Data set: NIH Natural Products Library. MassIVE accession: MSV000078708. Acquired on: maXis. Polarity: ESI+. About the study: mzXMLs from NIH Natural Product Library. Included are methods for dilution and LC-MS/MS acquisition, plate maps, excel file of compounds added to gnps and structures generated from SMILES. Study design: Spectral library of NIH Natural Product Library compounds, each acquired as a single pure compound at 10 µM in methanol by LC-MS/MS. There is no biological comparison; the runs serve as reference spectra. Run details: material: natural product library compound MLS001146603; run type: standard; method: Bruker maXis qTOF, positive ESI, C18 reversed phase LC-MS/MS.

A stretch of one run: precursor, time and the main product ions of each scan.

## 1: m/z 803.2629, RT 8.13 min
mz	rel. int.
100.9783	20
123.9434	22
189.0179	21
219.1823	23
227.0931	22
243.9475	24
246.1440	28
271.1544	19
301.1389	25
404.1810	24
413.2608	100
414.2740	21
444.8438	24
479.2552	29
523.3560	32
591.3853	27
635.5917	19
686.2002	20
686.4139	30
686.4557	25
799.6973	21
801.4894	27

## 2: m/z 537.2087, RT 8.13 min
mz	rel. int.
130.1593	86
216.9193	86
219.1145	79
220.2355	90
267.7307	86
282.2646	63
287.1575	62
299.1690	67
320.1410	56
372.1633	54
417.2409	65
436.4090	68
448.3305	68
471.2286	52
490.9812	52
495.2986	79
497.3433	62
498.1514	52
519.2708	52
534.3162	59
535.3361	100
535.5649	71

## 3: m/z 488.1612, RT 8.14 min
mz	rel. int.
129.9913	57
167.0688	100
181.9464	38
249.0659	57
271.1512	39
280.1586	47
284.8183	43
285.0299	41
296.9802	36
305.1159	39
305.1611	55
379.3429	56
391.3170	51
403.3652	43
418.3515	57
419.3739	42
449.2834	40
466.4882	44
484.4191	47
486.3001	41
486.3510	62
486.3967	50

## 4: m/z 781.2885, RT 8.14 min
mz	rel. int.
107.0529	21
141.9638	31
184.8411	20
193.0146	21
226.9552	21
298.2094	19
301.1357	26
360.3938	19
370.1120	19
386.2234	22
391.2781	78
393.3235	19
413.2654	100
414.2394	20
414.2740	31
415.1731	21
449.9628	19
573.4462	21
580.2770	23
659.4546	19
779.5107	32
779.5480	33

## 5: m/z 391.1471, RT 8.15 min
mz	rel. int.
114.0987	22
122.0936	8
148.9727	19
149.0244	100
150.0258	29
156.0708	23
173.0066	16
184.8872	30
196.0795	28
214.2340	12
238.8825	22
243.8482	40
269.2408	29
279.1592	29
281.1657	22
297.3269	31
319.1769	20
348.1448	33
363.0475	10
375.1566	21
389.2569	19

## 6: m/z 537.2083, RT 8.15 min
mz	rel. int.
107.9651	68
110.0576	70
133.0751	71
173.0826	82
182.8981	100
184.8872	88
185.9170	59
264.8501	66
265.1708	79
281.0456	62
282.2748	66
297.2823	70
311.1460	77
314.0878	79
317.1676	77
355.3901	86
365.2350	66
369.2015	62
370.1850	73
423.2469	70
447.0338	84
535.3304	62

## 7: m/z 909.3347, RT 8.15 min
mz	rel. int.
148.9339	52
155.1423	63
158.9583	54
188.8731	46
227.9519	100
232.8913	43
284.8218	46
306.1494	67
341.2278	48
355.2738	57
356.0658	46
362.9451	49
425.0873	53
461.2760	43
465.2255	49
482.3235	51
523.3727	75
540.4910	54
742.2787	45
905.6393	70
906.6018	58
907.6284	46

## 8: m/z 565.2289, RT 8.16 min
mz	rel. int.
158.9610	19
175.1125	23
202.1143	16
220.0879	17
221.1374	20
226.9585	16
234.7844	18
240.9603	16
243.9477	18
282.2758	20
282.3216	17
284.8185	20
286.3017	17
299.1761	19
425.2063	17
438.2610	19
518.3871	17
527.2565	17
547.2676	17
562.3483	18
562.4028	38
563.3768	100

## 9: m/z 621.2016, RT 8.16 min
mz	rel. int.
163.1155	64
173.0747	53
173.1506	73
199.0054	69
200.8656	74
208.1544	53
224.8763	50
226.9487	63
308.9942	51
309.3266	53
311.3040	50
317.0577	53
435.2417	67
488.3742	61
532.3093	64
565.4261	54
617.4457	53
617.7263	76
617.8895	74
618.6368	54
619.2805	60
619.4315	100

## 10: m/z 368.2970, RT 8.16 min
mz	rel. int.
105.0628	72
109.9073	100
115.0553	84
121.9617	72
139.0058	84
142.9355	91
174.8597	16
236.0089	28
237.2610	12
285.3124	88
325.3256	21
349.1668	65
353.1574	100
366.3732	65

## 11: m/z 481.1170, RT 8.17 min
mz	rel. int.
101.0385	100
111.0434	87
116.0546	75
119.8632	84
121.0975	77
128.9544	59
128.9770	89
176.1089	61
194.1116	66
222.1119	85
223.1222	84
226.0990	77
279.1308	82
292.1135	67
303.1382	67
306.8817	71
327.0407	69
376.9828	77
414.2672	59
414.9075	64
439.2501	69
464.0765	82

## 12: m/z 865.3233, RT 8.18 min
mz	rel. int.
97.0888	75
156.9426	83
199.0756	70
219.0973	71
221.0430	71
224.0715	75
244.7912	98
252.8815	80
310.0942	100
371.1703	75
376.2528	92
380.1660	75
381.2922	71
386.8503	78
436.2728	70
473.0850	73
480.8261	76
523.7852	73
659.3079	70
685.3105	70
795.5130	78
800.2282	75

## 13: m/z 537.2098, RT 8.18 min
mz	rel. int.
129.9939	75
130.1505	76
156.9475	62
184.8821	62
186.0910	95
204.0859	62
209.1149	93
245.0124	65
245.1401	69
261.2160	64
266.9991	100
268.0244	80
310.3185	98
356.3669	69
362.6955	65
367.1208	76
386.1851	93
397.7934	84
417.2337	64
470.7675	73
523.2615	64
534.8755	95

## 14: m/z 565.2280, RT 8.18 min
mz	rel. int.
108.0811	19
142.9357	17
154.0933	18
158.9737	23
173.0776	22
174.0793	19
192.9791	18
226.9489	34
248.1243	21
249.0350	20
302.0520	19
305.0818	25
310.9885	23
314.0284	23
369.2079	20
374.0786	17
482.2674	17
555.7470	22
562.4026	25
563.2688	21
563.3749	100
563.4872	22

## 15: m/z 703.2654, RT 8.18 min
mz	rel. int.
197.0313	31
207.0622	29
214.0945	30
226.9537	100
230.9186	37
244.1751	37
252.8784	29
283.2592	31
297.0049	33
378.2243	33
390.2713	34
398.9016	32
433.9396	32
469.2832	39
478.3549	39
590.3369	50
591.3758	36
633.4458	35
647.4089	37
699.4862	46
700.4769	33
701.4047	33

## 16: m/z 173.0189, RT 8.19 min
mz	rel. int.
108.0770	37
131.0626	34
142.0661	46
154.0686	51
155.0643	48
159.0933	45
160.1002	46
161.1012	100
170.0925	32
171.1090	35

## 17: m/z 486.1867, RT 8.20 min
mz	rel. int.
133.0867	17
212.8353	20
262.1088	33
263.1182	19
265.0740	15
325.2255	17
374.2269	100
375.2235	17
376.2300	15
376.8745	16
380.1581	16
382.3810	17
390.8966	17
401.1665	15
407.0598	22
419.1995	15
435.4748	17
437.5040	16
464.5395	16
475.5815	19
483.3627	25
484.4726	17

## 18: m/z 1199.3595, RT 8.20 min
mz	rel. int.
219.1807	96
220.1739	100
242.9264	72
265.9658	48
282.9477	53
471.1215	57
477.1931	55
509.9261	49
524.2179	53
525.9144	89
537.3890	57
562.7975	51
620.2921	52
673.4205	51
685.7324	51
732.4221	57
893.2727	49
901.5601	53
922.5895	83
994.8204	59
1091.2163	51
1118.7177	53

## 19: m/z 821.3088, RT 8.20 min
mz	rel. int.
115.0725	37
135.0039	37
158.9711	100
277.1392	41
283.7584	42
311.2868	39
321.8604	32
331.8636	38
341.1841	34
343.1353	61
375.2535	38
379.2932	47
403.3300	38
447.9142	39
513.3746	34
542.2468	35
704.9137	33
719.3011	33
726.9169	33
729.3337	35
749.6343	35
818.5655	37

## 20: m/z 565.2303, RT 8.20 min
mz	rel. int.
146.1034	12
158.9686	25
173.0802	12
175.0363	12
194.9637	13
226.9525	13
240.9606	11
282.2865	28
283.2899	14
289.1107	11
334.0676	11
397.2293	13
414.1577	11
423.6611	13
467.2497	11
492.0499	13
503.3409	11
503.5686	12
511.0998	12
543.3225	11
562.3698	21
563.3785	100

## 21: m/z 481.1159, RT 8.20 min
mz	rel. int.
116.0567	64
129.9893	100
148.1083	68
158.9686	82
172.1362	71
174.0030	61
176.1255	71
177.1121	61
208.9365	61
222.1095	68
224.9184	70
229.1041	77
240.1144	66
246.2225	66
263.1624	73
283.1854	68
353.0981	68
357.1073	62
397.1584	66
456.0254	70
478.4287	91
479.4536	75

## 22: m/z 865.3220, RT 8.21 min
mz	rel. int.
161.1112	67
212.0869	59
226.9500	100
244.9437	49
262.0722	56
274.9337	51
293.0856	60
311.1148	49
312.1107	52
362.9228	60
371.1643	53
427.2161	56
430.9141	56
480.2806	53
513.4918	58
565.5204	56
582.9036	73
592.3306	64
641.3662	56
725.5493	51
780.5739	52
862.6167	52

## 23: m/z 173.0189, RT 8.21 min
mz	rel. int.
115.0511	37
131.0625	34
131.1309	43
142.0685	27
143.0664	35
143.9105	28
145.0780	100
146.0794	39
159.0955	47
159.1393	43
160.0929	29
170.1029	36

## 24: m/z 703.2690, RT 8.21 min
mz	rel. int.
132.9926	32
136.0697	29
158.9633	31
163.9199	43
185.9010	30
221.0873	33
226.9527	100
343.1390	31
355.6945	38
367.1093	35
383.1559	31
407.2726	34
430.7984	28
479.2719	55
566.4342	31
583.3698	33
590.3898	36
591.3942	43
592.3646	31
605.2462	28
626.2894	31
700.5189	42

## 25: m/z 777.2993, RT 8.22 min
mz	rel. int.
191.9492	75
216.9227	71
239.0951	73
249.0695	100
251.0996	76
267.0905	68
291.7666	80
369.8911	88
407.3169	75
413.2874	66
421.3293	69
464.2934	69
472.0811	85
488.5377	80
489.4839	68
494.3307	81
510.7939	73
536.9533	81
561.3584	68
633.3772	80
664.8231	69
775.5328	98

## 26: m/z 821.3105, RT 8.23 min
mz	rel. int.
107.9715	54
130.8621	56
134.0920	68
184.8913	61
191.0486	57
217.9940	49
226.9592	68
242.9326	49
243.9449	100
261.1130	62
274.0170	56
326.9073	52
333.1952	54
362.1914	51
425.2193	51
463.8835	62
556.7937	59
588.3992	66
650.4152	52
727.5504	57
764.4360	51
817.5673	65

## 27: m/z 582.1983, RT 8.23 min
mz	rel. int.
107.9632	87
142.0661	77
158.9722	82
184.8952	83
184.9058	70
187.9254	78
226.9531	90
243.9574	80
244.9251	77
282.2796	77
283.2692	68
311.1324	78
315.1756	65
371.1549	65
443.3181	100
447.3080	67
453.1941	65
455.3032	73
457.2545	63
528.3958	85
579.1377	63
579.3485	87

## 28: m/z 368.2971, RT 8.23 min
mz	rel. int.
125.8744	87
128.1420	100
173.0069	58
184.8902	87
234.2209	78
269.0975	44
298.3062	67
308.1555	93
324.3289	98
339.0663	80
340.1739	91
341.2246	84
355.1768	71
366.1871	60

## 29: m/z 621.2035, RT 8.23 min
mz	rel. int.
135.0039	54
226.9465	44
235.1447	58
265.9626	59
269.2509	45
281.9209	55
338.0409	59
338.1580	54
340.3612	50
343.8657	44
410.1577	43
478.3286	52
483.3037	49
525.0841	58
540.7972	43
554.3683	48
564.3804	46
598.4789	50
618.4581	88
618.9001	51
619.3882	100
619.4262	69

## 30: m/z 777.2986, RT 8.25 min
mz	rel. int.
105.0733	28
121.1240	28
158.9639	45
170.9583	33
171.8782	25
175.9569	25
179.0700	25
188.0076	29
205.0883	24
207.0225	30
227.9406	25
249.0889	25
294.9305	36
329.2441	25
336.2254	24
348.1572	32
430.4855	27
486.9168	27
549.8427	25
590.3428	31
621.3943	25
775.5370	100

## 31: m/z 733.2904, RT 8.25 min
mz	rel. int.
150.9942	53
159.9743	55
221.9647	66
265.9632	58
285.8045	78
320.8692	100
342.2960	56
357.2811	64
399.2130	59
416.1620	53
424.0472	55
429.7549	59
437.2053	55
568.3887	56
615.0602	55
671.4609	56
675.0241	55
690.1606	56
698.4833	69
703.3256	58
730.9863	77
731.5299	75

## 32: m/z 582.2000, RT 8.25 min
mz	rel. int.
108.9479	88
123.1166	73
128.9501	87
158.9668	85
177.0172	65
226.9464	88
227.2110	94
282.2725	75
283.2631	69
309.1352	69
315.1091	90
326.3111	83
343.3499	69
383.2268	71
514.6752	67
515.9674	100
529.4268	85
545.3701	83
549.7820	73
579.3850	77
580.3034	67
580.6486	67

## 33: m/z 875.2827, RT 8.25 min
mz	rel. int.
226.9525	55
245.9514	36
258.1568	35
259.0974	68
272.0346	36
277.1082	70
279.1480	40
305.1036	72
323.1149	93
380.1667	35
445.2571	37
471.1110	43
537.4026	59
538.3994	38
644.4308	61
700.4816	55
701.4742	46
703.4487	62
813.6032	51
816.5801	46
872.6293	80
873.6230	100

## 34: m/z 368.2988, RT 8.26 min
mz	rel. int.
97.1262	68
107.9696	79
109.9724	61
125.1144	61
126.0958	73
130.0781	64
130.9945	77
147.9983	88
184.8824	100
191.8118	52
239.0279	64
267.2517	9
285.8651	71
324.3332	57
325.3267	54
350.3107	77
366.2259	61

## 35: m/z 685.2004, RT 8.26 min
mz	rel. int.
195.1004	70
199.9422	56
267.0614	83
297.2868	56
311.3055	100
323.3661	74
341.0158	70
345.1556	71
345.2370	62
366.8889	56
446.2782	68
477.3023	62
545.8550	62
565.2755	56
597.3463	61
608.8861	70
619.4263	68
621.3943	73
654.3715	67
660.9506	59
682.5896	76
683.4372	68

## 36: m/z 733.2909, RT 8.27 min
mz	rel. int.
107.9652	37
158.9674	100
226.9516	26
243.0690	29
265.9755	40
275.1251	37
278.1506	29
323.0934	28
323.1470	33
362.9303	35
392.8625	27
399.2072	35
461.2551	33
488.7971	32
490.2988	29
505.2716	34
612.3568	31
631.4050	32
647.5474	32
672.4498	30
713.7551	32
730.9200	29

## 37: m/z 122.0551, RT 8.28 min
mz	rel. int.
106.0651	72
106.9687	27
107.0725	100
108.0781	47
117.9165	20

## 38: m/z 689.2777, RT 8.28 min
mz	rel. int.
129.9893	100
154.0833	55
171.0074	45
182.0810	92
224.0595	52
226.9532	92
450.3057	52
512.0856	47
531.2496	45
555.3761	46
581.3477	47
590.5300	54
610.4401	48
611.9432	57
621.4309	59
685.4124	52
686.4336	81
686.7997	69
686.9188	45
687.4457	52
687.4826	79
687.7716	57

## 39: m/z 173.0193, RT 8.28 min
mz	rel. int.
117.0601	32
128.0474	28
131.0602	26
131.0853	38
144.0705	31
145.0780	25
146.0824	31
156.0859	63
157.1046	29
159.0940	91
160.1041	100
160.8663	20
161.0860	31

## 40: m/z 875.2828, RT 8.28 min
mz	rel. int.
116.0584	34
158.9610	32
173.0618	24
277.1091	40
323.1136	36
362.1680	40
446.2519	27
457.2119	27
471.1012	51
472.0897	27
502.3099	29
537.3864	46
538.3903	41
588.3798	25
669.3979	27
689.4637	25
704.4276	30
815.5562	33
872.6077	100
872.6288	44
873.0999	27
873.6155	58

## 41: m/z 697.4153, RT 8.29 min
mz	rel. int.
128.9631	8
222.0467	9
270.9676	10
311.2934	27
350.9352	10
352.2675	8
354.1564	8
360.3232	100
361.3260	13
362.3406	9
421.2507	10
575.3683	11
588.3302	9
637.2877	9
637.5097	8
653.3149	26
654.3220	19
655.3176	12
693.4921	8
694.4786	11
695.4404	8
695.5901	9

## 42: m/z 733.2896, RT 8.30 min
mz	rel. int.
129.9867	97
155.0653	73
171.9061	75
202.8929	67
216.0554	83
219.1027	75
223.1156	72
227.9456	87
243.0778	67
243.9443	62
244.9370	97
322.8781	63
354.9959	88
395.2638	85
398.3284	73
399.2147	73
415.7582	100
647.4781	73
648.9273	73
662.6013	68
730.5046	68
730.5446	63

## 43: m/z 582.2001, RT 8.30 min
mz	rel. int.
106.9520	68
107.9669	100
129.9867	82
175.9535	57
189.0589	80
226.9555	68
252.9189	77
258.1268	86
267.1220	79
274.1383	73
283.2652	62
287.1810	77
331.2247	89
360.3257	68
376.1940	89
394.2476	55
423.1400	75
447.2985	59
491.9076	70
538.3365	62
580.3542	62
580.5214	79

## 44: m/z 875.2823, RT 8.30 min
mz	rel. int.
143.0829	36
215.0619	34
226.9495	36
241.0867	34
259.0954	85
277.0951	39
305.1035	46
323.1116	52
329.2391	44
381.1707	36
471.1076	68
510.3070	32
537.3970	57
588.3361	43
589.3619	52
756.5472	49
768.6992	33
812.6007	52
815.5617	49
816.5795	39
872.6213	100
873.6113	81

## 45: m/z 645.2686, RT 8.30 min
mz	rel. int.
97.1042	46
119.0005	56
128.0561	46
137.0065	87
138.9916	47
171.0108	91
177.1091	61
226.9582	55
233.2618	49
240.9624	57
241.9620	48
275.0287	49
280.7151	66
284.8350	49
313.3015	49
391.3103	52
605.0784	47
619.6365	54
625.4714	48
642.4268	78
642.9163	78
643.4331	100

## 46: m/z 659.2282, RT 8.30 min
mz	rel. int.
169.0942	67
176.1304	68
205.1330	70
207.0645	67
223.1426	87
224.1216	77
245.1332	71
251.1337	84
252.1187	67
252.8714	64
273.1868	67
307.2018	80
353.2073	100
371.2422	84
382.2867	64
389.8536	81
436.3298	68
465.3333	71
493.3918	67
523.3422	70
600.4459	75
657.5204	88

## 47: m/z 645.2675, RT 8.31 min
mz	rel. int.
121.0146	58
129.9869	37
137.0098	45
153.0040	61
155.0234	34
171.0113	66
172.0081	35
186.9507	34
293.2094	33
371.1559	34
375.3495	35
393.2291	35
555.8729	33
561.4048	41
568.9943	36
575.9324	42
581.3231	40
632.8956	40
640.9918	39
642.4216	100
643.3856	40
643.4286	48

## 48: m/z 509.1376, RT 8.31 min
mz	rel. int.
122.1003	56
158.9659	54
172.1151	87
204.9110	45
209.9097	50
232.1448	36
271.0531	47
283.2554	35
320.2481	45
371.1573	94
373.1510	54
397.2095	33
397.2412	31
414.6678	32
423.1610	42
432.8286	33
466.3811	33
505.4188	33
506.3394	82
506.4529	41
507.3149	100
507.3283	49

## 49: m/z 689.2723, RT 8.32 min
mz	rel. int.
129.9858	69
198.1192	69
199.1346	82
200.1385	76
208.1344	68
221.1433	100
240.9727	73
282.0709	71
301.2452	79
336.1987	89
372.1559	73
403.6733	73
582.2976	68
600.3873	85
632.4551	69
642.1520	73
653.3414	81
685.4280	76
686.4518	79
686.9934	69
687.4456	84
687.5392	68

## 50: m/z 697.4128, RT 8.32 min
mz	rel. int.
135.0803	31
158.9659	30
226.9572	23
243.0812	25
309.9606	28
311.2923	100
320.8717	24
327.9659	27
341.9709	29
352.8098	27
357.1520	24
359.0880	23
361.3276	38
387.2100	28
421.2226	23
548.4230	28
588.0316	24
653.3185	45
654.3098	38
654.4406	23
655.3307	47
695.4424	42

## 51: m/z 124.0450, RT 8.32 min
mz	rel. int.
106.0651	100
107.0673	97
121.0798	17

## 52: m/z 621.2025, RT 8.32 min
mz	rel. int.
100.9244	27
106.1222	29
129.9846	27
130.1616	28
200.8600	33
226.9480	40
260.9230	28
265.9590	28
339.3664	33
342.9137	42
374.9023	27
397.1183	31
482.4722	27
528.3585	30
536.4593	37
578.3231	28
618.3499	33
618.4582	53
619.0364	38
619.3674	64
619.4062	100
619.4454	48

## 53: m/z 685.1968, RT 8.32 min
mz	rel. int.
123.9501	64
158.9634	87
160.9267	64
193.1227	58
226.9572	43
230.1417	43
243.9394	79
267.9720	48
286.8172	43
297.2769	100
301.8743	48
332.2074	51
387.1865	48
399.2151	46
527.4073	45
622.3899	46
671.7784	53
681.4872	46
682.4521	52
682.5792	49
683.4322	71
683.4801	46

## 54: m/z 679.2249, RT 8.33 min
mz	rel. int.
133.0659	44
135.0107	50
177.0907	43
196.0795	44
216.9254	51
221.0693	40
223.1010	40
226.9584	46
239.0901	42
244.0659	49
261.0782	58
283.2687	42
297.2844	43
336.9436	40
338.3391	71
403.1697	42
477.2057	46
562.3484	40
635.4016	49
677.4410	66
677.4625	73
677.4713	100

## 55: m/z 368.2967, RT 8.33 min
mz	rel. int.
128.9587	81
142.9331	88
153.8905	35
157.1443	98
158.9509	79
184.8872	37
240.1670	100
283.2554	40
287.1341	72
297.7596	88
324.3289	95
338.0990	74
341.1911	63
350.1345	84
351.1146	70
351.1668	28

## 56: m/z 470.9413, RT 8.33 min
mz	rel. int.
116.0528	51
117.0557	18
118.0462	11
118.0743	14
119.1038	16
128.1441	9
129.9846	8
136.0743	9
158.9633	10
172.1158	100
173.1172	10
197.9708	10
200.8600	10
204.0942	11
242.9851	10
284.2982	10
286.0358	9
287.0220	8
288.0185	10
371.1623	9
413.7808	13
469.3944	11

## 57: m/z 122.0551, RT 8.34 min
mz	rel. int.
106.0660	71
107.0717	100
108.0768	25
120.0898	30

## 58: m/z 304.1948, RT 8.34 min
mz	rel. int.
96.9554	21
138.0922	14
153.0720	30
162.1358	30
182.9090	34
211.9911	11
212.2375	100
226.8385	10
264.1802	25
288.1705	17

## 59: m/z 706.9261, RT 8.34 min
mz	rel. int.
129.9914	68
139.0692	100
158.9690	65
193.9340	84
197.9764	59
226.9614	69
237.1508	61
245.1336	64
248.9877	69
268.0079	62
294.9399	59
355.0677	66
361.1843	59
369.1749	65
371.1674	61
377.2414	69
450.9983	72
460.9129	59
533.0491	68
680.7999	73
703.1282	65
704.5150	81

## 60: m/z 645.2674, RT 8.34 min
mz	rel. int.
137.0095	70
140.9958	55
149.0263	55
153.0081	55
158.9577	55
168.9418	66
171.0151	85
225.1391	62
262.1075	63
284.2009	57
340.3315	67
363.2411	54
371.1738	61
371.2274	57
375.3072	56
446.6638	73
602.3945	62
606.3620	59
612.4598	61
613.7461	61
633.5168	74
642.4153	100

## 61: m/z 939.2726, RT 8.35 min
mz	rel. int.
127.0897	51
155.0532	37
179.1014	34
184.8792	40
219.1774	100
226.9536	49
268.1675	35
304.1540	36
333.1949	36
348.2193	36
374.1783	38
380.9032	35
385.1841	36
443.1291	36
514.2404	36
519.8838	45
529.1595	45
662.4073	61
663.4050	40
859.6237	38
872.6562	36
880.6823	41

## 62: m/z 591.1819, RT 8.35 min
mz	rel. int.
107.9672	59
123.1140	36
147.0406	42
165.0505	41
184.8886	83
186.0772	42
213.0729	42
250.8944	40
255.0571	37
309.3408	48
317.1855	42
318.8785	52
320.8896	38
371.1546	45
479.2721	72
480.2750	62
481.2709	53
554.8693	38
555.8730	46
588.5449	62
589.4207	100
589.5482	38

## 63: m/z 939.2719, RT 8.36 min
mz	rel. int.
115.9004	35
135.0041	36
193.0056	39
218.8385	32
219.1764	100
220.1895	37
226.9483	77
301.1776	42
302.1761	45
305.1692	31
315.1443	32
341.0193	37
359.0301	45
416.1878	55
528.3143	48
661.4107	65
662.4179	43
772.9183	40
883.6757	37
913.6555	32
937.6352	50
937.7202	32
